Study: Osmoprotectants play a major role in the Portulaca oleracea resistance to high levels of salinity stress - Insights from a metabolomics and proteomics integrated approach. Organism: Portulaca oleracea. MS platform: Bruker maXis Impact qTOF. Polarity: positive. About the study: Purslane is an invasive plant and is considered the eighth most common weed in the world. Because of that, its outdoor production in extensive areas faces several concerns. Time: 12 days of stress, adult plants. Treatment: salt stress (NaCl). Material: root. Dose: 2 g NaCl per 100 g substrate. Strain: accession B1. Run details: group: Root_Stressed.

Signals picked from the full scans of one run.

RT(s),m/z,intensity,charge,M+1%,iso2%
300,800.558,4.3e3,1,56,-
300,921.561,3.2e3,-,-,-
300,766.614,1.7e3,-,-,-
302,383.368,6.9e3,1,35,-
302,853.574,2.4e3,-,-,-
302,421.346,2.8e3,-,-,-
303,395.368,3.3e3,1,42,-
303,437.319,1.8e3,-,-,-
303,846.695,3.2e3,-,-,-
304,844.688,1.5e4,-,-,-
304,433.345,5.8e3,-,-,-
305,845.692,8.9e3,-,-,-
306,866.670,1.3e4,1,60,22
306,882.643,2.9e3,1,61,-
307,434.348,2.3e3,-,-,-
308,399.363,1.6e4,1,34,10
308,449.319,3.9e3,1,41,18
309,411.363,3.4e4,1,35,7
309,289.180,3.1e3,-,-,-
310,469.463,3.6e3,-,-,-
312,788.617,3.3e3,1,58,-
314,541.366,5.3e3,1,36,-
314,410.386,1.7e3,-,-,-
315,525.392,1.0e4,1,38,-
315,503.410,2.9e4,1,37,-
315,427.394,8.5e3,1,37,9
316,409.384,4.6e3,-,-,-
316,518.430,4.0e3,1,31,-
316,997.783,1.9e3,1,72,45
317,473.400,2.6e4,1,38,8
317,495.382,1.3e4,1,36,9
317,511.356,5.2e3,1,48,18
317,505.416,2.2e3,-,-,-
318,517.426,9.8e3,-,-,-
319,539.408,4.7e3,1,49,-
321,575.504,2.4e3,-,-,-
322,615.496,1.9e4,1,42,-
322,631.470,1.8e4,1,47,17
322,610.541,1.5e4,1,43,14
322,337.274,3.3e3,1,31,-
322,593.514,1.9e3,-,-,-
322,313.274,5.2e3,1,28,-
325,570.385,2.7e3,1,31,-
327,637.560,1.7e3,-,-,-
328,569.382,6.5e3,-,-,-
328,636.556,2.6e3,-,-,-
328,437.376,1.9e3,-,-,-
329,397.383,1.3e4,1,38,7
330,700.645,3.0e3,1,61,-
331,414.382,3.6e3,-,-,-
332,284.957,2.7e3,-,-,-
333,641.512,3.2e3,1,62,-
333,657.485,2.6e3,1,59,-
335,722.627,2.5e3,-,-,-
335,329.005,1.8e3,-,-,-
336,413.378,1.1e4,-,-,-
337,435.361,2.4e3,1,44,-
337,451.334,2.1e3,-,-,-
337,880.685,3.0e3,-,-,-
338,457.261,1.8e3,-,-,-
338,868.684,1.8e3,-,-,-
340,858.703,2.0e3,-,-,-
341,483.515,1.9e3,1,48,-
341,881.689,1.8e3,-,-,-
342,441.409,1.9e3,-,-,-
346,585.356,7.0e3,-,-,-
356,586.359,3.0e3,-,-,-
360,430.913,1.7e3,-,-,-
362,483.441,4.0e3,-,-,-
365,471.795,3.9e3,-,-,-
365,489.807,2.7e3,-,-,-
365,1521.972,2.0e3,-,-,-
372,790.632,3.1e3,-,-,-
372,873.723,2.1e3,-,-,-
374,429.410,1.8e3,-,-,-
374,791.636,1.7e3,-,-,-
375,633.485,2.4e3,-,-,-
375,617.512,2.3e3,1,52,-
376,1221.990,4.8e3,1,23,-
376,1521.971,2.9e3,-,-,-
376,471.796,2.0e3,-,-,-
378,545.457,1.7e3,-,-,-
378,872.719,3.2e3,-,-,-
379,894.700,4.6e3,1,62,-
385,457.262,2.0e3,-,-,-
391,497.493,2.6e3,1,49,-
398,531.441,1.2e4,1,39,9
399,545.457,1.7e4,1,40,11
399,553.423,5.1e3,1,36,-
399,583.412,3.2e3,1,42,-
399,643.527,2.5e3,-,-,-
399,581.397,1.8e3,-,-,-
399,567.439,8.7e3,1,39,16
399,638.572,2.1e3,-,-,-
400,501.431,6.6e3,1,40,-
400,523.412,3.3e3,-,-,-
400,539.387,2.3e3,-,-,-
401,659.501,3.0e3,1,55,-
401,524.416,1.9e3,-,-,-
405,684.650,1.9e3,1,54,-
409,706.632,2.1e3,1,49,-
414,471.796,2.5e3,-,-,-
414,453.785,1.8e3,-,-,-
457,668.656,1.7e3,1,57,-
457,511.473,2.6e3,1,36,-
458,471.795,2.5e3,-,-,-
471,423.457,2.1e3,-,-,-
471,463.449,1.7e3,-,-,-
488,612.447,2.3e3,-,-,-
490,457.261,1.8e3,-,-,-
491,609.428,2.0e3,-,-,-
493,611.443,4.5e3,-,-,-
494,573.488,2.3e4,1,43,10
494,595.470,1.2e4,1,48,17
494,581.455,3.5e3,1,53,-
494,597.428,2.4e3,-,-,-
496,559.473,9.2e3,1,42,11
497,529.462,3.3e3,-,-,-
500,551.443,1.7e3,-,-,-
513,457.261,1.8e3,-,-,-
514,471.796,1.8e3,-,-,-
531,293.175,2.0e3,-,-,-
556,362.926,1.9e3,-,-,-
565,310.913,2.2e3,-,-,-
569,670.614,2.1e3,1,51,-
570,425.436,4.5e3,-,-,-
571,447.418,9.1e3,-,-,-
572,443.466,3.5e3,-,-,-
572,463.392,2.5e3,-,-,-
573,426.439,1.9e3,-,-,-
573,365.415,6.3e3,1,33,-
573,448.421,3.7e3,-,-,-
574,442.463,8.2e3,-,-,-
586,436.489,1.8e3,-,-,-
589,451.488,3.5e3,-,-,-
590,491.481,3.1e3,-,-,-
590,452.491,1.8e3,-,-,-
594,861.659,2.9e3,-,-,-
595,877.633,2.6e3,-,-,-
597,862.662,1.8e3,-,-,-
597,640.479,1.8e3,-,-,-
598,602.523,7.8e3,1,25,-
598,461.470,1.7e3,-,-,-
600,601.520,1.7e4,-,-,-
601,623.502,8.4e3,1,44,15
601,625.460,1.9e3,-,-,-
602,639.475,3.2e3,-,-,-
602,637.460,2.0e3,-,-,-
603,602.523,7.8e3,-,-,-
603,714.568,1.7e3,-,-,-
603,591.554,1.7e3,-,-,-
606,588.507,3.1e3,-,-,-
606,611.482,2.7e3,1,49,-
607,609.486,2.8e3,-,-,-
608,590.551,3.0e3,-,-,-
608,587.504,6.3e3,-,-,-
609,595.506,2.0e3,-,-,-
613,713.564,2.6e3,-,-,-
615,692.635,1.7e3,-,-,-
619,839.615,1.7e3,1,55,-
621,823.643,1.7e3,-,-,-
641,1221.992,4.4e3,1,40,-
641,1521.975,4.2e3,-,-,-
641,923.012,1.7e3,-,-,-
654,1521.975,1.7e3,-,-,-
655,832.704,2.3e3,-,-,-
659,837.659,4.7e3,1,56,-
659,853.633,3.7e3,1,61,-
689,1521.973,2.1e3,-,-,-
689,471.796,3.5e3,-,-,-
689,489.808,2.5e3,-,-,-
689,350.983,2.5e3,-,-,-
689,453.786,2.4e3,-,-,-
689,531.853,2.2e3,-,-,-
694,1221.994,3.9e3,1,37,-
694,1521.976,2.4e3,-,-,-
694,489.808,1.7e3,-,-,-
694,379.014,1.7e3,-,-,-
704,393.447,4.1e3,-,-,-
705,470.494,7.6e3,-,-,-
706,647.517,3.7e3,-,-,-
706,491.423,2.4e3,1,45,-
706,475.449,5.2e3,1,35,-
707,409.383,2.0e3,-,-,-
707,453.468,3.6e3,1,42,-
707,471.497,3.4e3,-,-,-
707,631.543,2.6e3,1,57,-
707,648.520,2.2e3,-,-,-
727,637.517,2.1e3,-,-,-
727,873.580,2.1e3,-,-,-
728,616.539,2.5e3,1,32,-
728,626.588,1.8e3,-,-,-
729,872.578,5.8e3,-,-,-
730,615.536,4.8e3,-,-,-
730,871.574,8.7e3,-,-,-
756,393.298,1.7e3,-,-,-
758,882.734,1.7e3,-,-,-
766,903.663,1.7e3,1,78,-
781,383.368,2.5e3,-,-,-
785,701.565,3.7e3,-,-,-
